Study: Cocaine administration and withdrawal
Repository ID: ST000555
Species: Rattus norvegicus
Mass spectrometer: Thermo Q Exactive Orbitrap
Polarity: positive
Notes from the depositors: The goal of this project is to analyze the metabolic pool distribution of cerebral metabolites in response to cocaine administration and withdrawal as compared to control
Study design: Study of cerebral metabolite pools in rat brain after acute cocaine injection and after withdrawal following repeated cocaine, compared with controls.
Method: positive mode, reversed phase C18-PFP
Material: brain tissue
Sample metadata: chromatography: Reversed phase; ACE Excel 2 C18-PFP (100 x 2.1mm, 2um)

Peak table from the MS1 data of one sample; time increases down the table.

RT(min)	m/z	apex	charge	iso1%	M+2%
0.52	129.2	5.1e4	-	-	-
0.52	154.8	8.7e4	-	-	-
0.54	308.2	8.6e4	-	-	-
0.54	332.1	4.5e4	-	-	-
0.54	446.0	3.7e4	-	-	-
0.54	431.5	3.3e4	-	-	-
0.54	288.5	3.0e4	-	-	-
0.55	514.7	4.7e4	-	-	-
0.55	237.0	4.5e4	-	-	-
0.55	249.9	4.2e4	-	-	-
0.55	260.8	4.2e4	-	-	-
0.55	431.2	3.9e4	-	-	-
0.55	204.2	3.3e4	-	-	-
0.55	467.1	3.2e4	-	-	-
0.56	304.5	1.0e5	-	-	-
0.56	415.8	7.3e4	-	-	-
0.56	305.7	7.0e4	-	-	-
0.56	235.9	6.8e4	-	-	-
0.56	184.3	6.6e4	-	-	-
0.56	468.3	5.3e4	-	-	-
0.56	516.6	5.0e4	-	-	-
0.56	529.2	3.7e4	-	-	-
0.56	636.0	3.6e4	-	-	-
0.56	548.1	3.2e4	-	-	-
0.56	471.0	3.2e4	-	-	-
0.56	246.8	1.3e5	-	-	-
0.56	120.2	1.3e5	-	-	-
0.56	135.0	1.1e5	-	-	-
0.56	134.1	9.1e4	-	-	-
0.56	400.2	8.0e4	-	-	-
0.56	513.9	6.3e4	-	-	-
0.56	194.9	5.9e4	-	-	-
0.56	262.9	5.8e4	-	-	-
0.56	230.9	5.4e4	-	-	-
0.56	423.2	5.3e4	-	-	-
0.56	348.5	4.5e4	-	-	-
0.56	319.3	3.5e4	-	-	-
0.56	822.4	3.5e4	-	-	-
0.56	584.7	3.5e4	-	-	-
0.56	436.6	3.3e4	-	-	-
